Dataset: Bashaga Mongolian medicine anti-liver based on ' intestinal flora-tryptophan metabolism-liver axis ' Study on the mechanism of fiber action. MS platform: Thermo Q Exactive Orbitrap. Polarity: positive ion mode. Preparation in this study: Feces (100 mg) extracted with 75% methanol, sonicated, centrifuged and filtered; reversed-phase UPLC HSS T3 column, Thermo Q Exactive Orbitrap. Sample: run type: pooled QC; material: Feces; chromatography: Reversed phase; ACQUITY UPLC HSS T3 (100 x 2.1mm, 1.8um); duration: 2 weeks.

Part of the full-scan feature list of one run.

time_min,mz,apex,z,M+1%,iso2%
2.89,328.2235,9.8e5,-,-,-
2.93,234.1241,2.6e6,-,-,-
2.93,385.1763,2.1e6,1,24,-
2.93,256.1911,1.8e6,-,-,-
2.93,335.1606,1.4e6,-,-,-
2.93,248.1496,1.3e6,-,-,-
2.93,249.1237,1.1e6,-,-,-
2.93,260.1034,7.2e5,-,-,-
2.93,134.0968,7.0e5,-,-,-
2.93,321.1813,6.1e5,-,-,-
2.93,115.0759,5.1e5,-,-,-
2.93,318.2029,4.9e5,-,-,-
2.93,311.1968,4.1e5,-,-,-
2.93,303.1348,2.8e5,-,-,-
2.93,287.1396,2.7e5,-,-,-
2.93,148.1334,1.9e5,-,-,-
2.96,223.1081,1.3e6,-,-,-
2.96,495.2977,1.3e6,-,-,-
2.96,249.1600,1.1e6,-,-,-
2.96,288.1922,9.0e5,-,-,-
2.96,199.9757,6.1e5,-,-,-
2.96,321.1449,5.5e5,-,-,-
2.96,188.1649,3.9e5,-,-,-
2.96,394.2343,3.2e5,-,-,-
2.96,246.1241,3.1e5,-,-,-
2.96,259.1443,2.7e5,-,-,-
2.96,225.1600,2.5e5,-,-,-
2.96,340.2123,2.4e5,-,-,-
3.00,286.1442,1.6e6,1,21,-
3.00,247.1081,9.5e5,-,-,-
3.00,161.1077,9.4e5,-,-,-
3.00,266.1755,6.0e5,-,-,-
3.00,277.1188,4.0e5,-,-,-
3.03,493.2815,2.2e6,1,30,-
3.03,377.1461,1.7e6,-,-,-
3.03,152.9952,1.5e6,-,-,-
3.03,349.1763,1.4e6,-,-,-
3.03,165.0550,1.3e6,-,-,-
3.03,315.1680,1.1e6,-,-,-
3.03,285.1238,1.1e6,-,-,-
